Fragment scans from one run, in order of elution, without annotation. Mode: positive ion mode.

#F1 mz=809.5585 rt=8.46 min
#m/z | Int.
133.0881 | 10
177.1136 | 9
365.1073 | 19
805.6055 | 6
806.6103 | 7
809.5594 | 999

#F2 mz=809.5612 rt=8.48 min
#m/z | Int.
133.0847 | 8
177.1143 | 13
184.0717 | 18
365.1011 | 25
809.5603 | 999

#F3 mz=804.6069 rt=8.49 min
#m/z | Int.
89.0604 | 639
133.0855 | 999
177.1124 | 688
184.0730 | 936
365.1032 | 341
591.3547 | 331
787.5704 | 397
804.6052 | 642

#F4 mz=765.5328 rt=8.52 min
#m/z | Int.
184.0720 | 58
365.1039 | 260
423.0644 | 57
625.5206 | 111
626.5215 | 39
765.5334 | 999

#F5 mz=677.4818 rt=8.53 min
#m/z | Int.
184.0737 | 165
185.0751 | 6
495.4060 | 20
533.4237 | 10
534.4199 | 7
677.4816 | 999

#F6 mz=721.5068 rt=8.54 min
#m/z | Int.
133.0866 | 38
184.0730 | 149
264.2641 | 43
365.1058 | 129
366.1036 | 36
718.4374 | 60
721.5083 | 999

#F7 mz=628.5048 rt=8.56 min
#m/z | Int.
71.0870 | 88
85.1031 | 138
89.0618 | 783
117.0930 | 98
133.0873 | 999
135.0961 | 123
177.1127 | 579
184.0769 | 377
241.2554 | 82
285.2784 | 108
329.3144 | 138
365.1079 | 89
415.2592 | 262
611.4737 | 319
625.0413 | 246
628.5074 | 369

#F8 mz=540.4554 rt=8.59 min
#m/z | Int.
85.1033 | 111
89.0606 | 526
117.0915 | 93
133.0882 | 999
134.0922 | 80
177.1140 | 360
195.0916 | 177
195.1286 | 61
196.0911 | 95
197.2297 | 116
285.2830 | 153
327.2060 | 311
365.1130 | 464
366.1150 | 82
523.4307 | 248
524.4315 | 73

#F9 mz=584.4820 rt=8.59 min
#m/z | Int.
89.0619 | 649
99.1213 | 154
133.0856 | 999
177.1160 | 449
221.1459 | 177
558.0248 | 584
567.4539 | 221

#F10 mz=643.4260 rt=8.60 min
#m/z | Int.
89.0603 | 36
133.0912 | 37
144.0799 | 47
177.1136 | 22
184.0748 | 87
221.1453 | 19
365.1168 | 28
377.2175 | 20
643.4208 | 999

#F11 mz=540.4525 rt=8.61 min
#m/z | Int.
89.0621 | 826
133.0867 | 999
177.1139 | 400
195.0889 | 366
236.9942 | 286
365.1099 | 839
366.1133 | 256

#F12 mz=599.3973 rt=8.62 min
#m/z | Int.
89.0616 | 26
111.1193 | 7
133.0875 | 35
144.0779 | 37
166.0934 | 29
177.1138 | 30
188.1026 | 9
210.1164 | 12
221.1362 | 15
243.1212 | 8
289.1643 | 7
333.1924 | 13
365.1095 | 20
375.2087 | 7
377.2189 | 14
596.3807 | 13
596.8849 | 9
599.3931 | 999

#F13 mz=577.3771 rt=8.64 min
#m/z | Int.
89.0610 | 22
133.0846 | 36
144.0773 | 28
166.0936 | 16
177.1127 | 29
188.1035 | 12
210.1188 | 5
221.1407 | 8
289.1612 | 7
333.1905 | 11
334.1925 | 7
377.2150 | 18
421.2437 | 7
429.2849 | 7
574.3712 | 21
574.8691 | 14
575.3815 | 7
577.3749 | 999

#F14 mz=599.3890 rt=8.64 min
#m/z | Int.
89.0580 | 30
133.0885 | 60
144.0774 | 63
365.1091 | 83
366.1021 | 20
377.2162 | 20
599.3884 | 999

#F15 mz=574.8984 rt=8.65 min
#m/z | Int.
89.0618 | 491
102.0674 | 186
117.0927 | 157
133.0843 | 999
144.0762 | 463
155.1031 | 290
166.0901 | 696
177.1110 | 946
188.1012 | 257
210.1151 | 293
221.1372 | 422
333.1812 | 417
365.1036 | 260
377.2110 | 257
443.2997 | 145
471.3355 | 175
551.3013 | 148
569.3138 | 165

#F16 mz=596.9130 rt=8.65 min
#m/z | Int.
89.0589 | 298
133.0879 | 375
144.0783 | 477
177.1136 | 596
365.1084 | 999

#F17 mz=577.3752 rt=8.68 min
#m/z | Int.
89.0567 | 52
144.0750 | 58
577.3750 | 999

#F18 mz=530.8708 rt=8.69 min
#m/z | Int.
85.0982 | 106
89.0598 | 471
133.0854 | 999
144.0779 | 441
166.0898 | 182
177.1136 | 449
188.0993 | 115
221.1378 | 150
289.1642 | 150
333.1875 | 383
365.1032 | 135
377.2128 | 169
391.1893 | 100
421.2442 | 216
457.3090 | 107
525.2926 | 189
526.2894 | 100

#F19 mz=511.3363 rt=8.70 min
#m/z | Int.
89.0595 | 20
133.0853 | 54
144.0780 | 39
166.0880 | 14
177.1141 | 42
178.1086 | 9
188.1019 | 7
221.1396 | 13
289.1621 | 13
333.1877 | 17
375.1945 | 9
377.2156 | 22
413.2831 | 6
419.2308 | 12
508.3237 | 20
508.8265 | 17
509.3245 | 11
511.3351 | 999

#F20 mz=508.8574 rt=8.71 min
#m/z | Int.
80.0543 | 111
85.1016 | 141
89.0614 | 546
133.0852 | 999
144.0751 | 397
166.0882 | 132
177.1123 | 556
188.1035 | 209
221.1371 | 204
289.1619 | 196
333.1882 | 276
365.1106 | 225
375.1972 | 122
377.2157 | 257
413.2821 | 124
419.2179 | 117
421.2430 | 206
481.2611 | 116

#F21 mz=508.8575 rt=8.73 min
#m/z | Int.
89.0589 | 278
133.0869 | 999
144.0783 | 334
177.1116 | 370
333.1935 | 395
365.1082 | 247
377.2161 | 247
481.2729 | 260

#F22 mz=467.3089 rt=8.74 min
#m/z | Int.
85.1006 | 24
89.0608 | 42
133.0869 | 67
134.0863 | 23
144.0752 | 47
177.1123 | 53
289.1651 | 15
333.1884 | 39
377.2161 | 36
437.2387 | 18
464.3007 | 72
464.8068 | 47
465.2974 | 29
467.3095 | 999

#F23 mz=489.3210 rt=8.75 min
#m/z | Int.
89.0617 | 74
133.0862 | 53
166.0929 | 43
177.1086 | 45
365.1082 | 41
377.2045 | 36
379.1711 | 49
481.2629 | 90
486.8182 | 36
489.3224 | 999

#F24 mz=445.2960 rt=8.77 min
#m/z | Int.
89.0623 | 38
177.1144 | 36
437.2431 | 50
442.2822 | 100
442.7863 | 83
443.2915 | 54
445.2947 | 999

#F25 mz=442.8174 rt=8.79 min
#m/z | Int.
442.2859 | 999

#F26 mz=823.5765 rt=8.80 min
#m/z | Int.
89.0609 | 10
133.0844 | 8
365.1039 | 20
820.6258 | 6
823.5754 | 999

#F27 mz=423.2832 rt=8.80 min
#m/z | Int.
365.1069 | 999
366.1052 | 104
420.2699 | 61
420.7763 | 68
423.2846 | 54

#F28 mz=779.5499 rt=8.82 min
#m/z | Int.
184.0732 | 11
776.6100 | 5
779.5499 | 999

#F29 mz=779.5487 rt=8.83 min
#m/z | Int.
133.0868 | 8
184.0744 | 19
365.1039 | 6
779.5490 | 999

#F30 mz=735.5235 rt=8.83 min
#m/z | Int.
133.0866 | 6
184.0730 | 7
365.1031 | 8
599.5051 | 15
735.5231 | 999

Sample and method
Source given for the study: food metagenome
Mass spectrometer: maXis
Preparation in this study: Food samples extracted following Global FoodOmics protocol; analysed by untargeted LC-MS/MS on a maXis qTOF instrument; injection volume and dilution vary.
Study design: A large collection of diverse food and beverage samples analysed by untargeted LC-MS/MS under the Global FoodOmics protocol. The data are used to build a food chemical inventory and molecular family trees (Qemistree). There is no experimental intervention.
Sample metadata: method: dilution 1x; material: goat milk
Study: GFOP - subsets - Qemistree
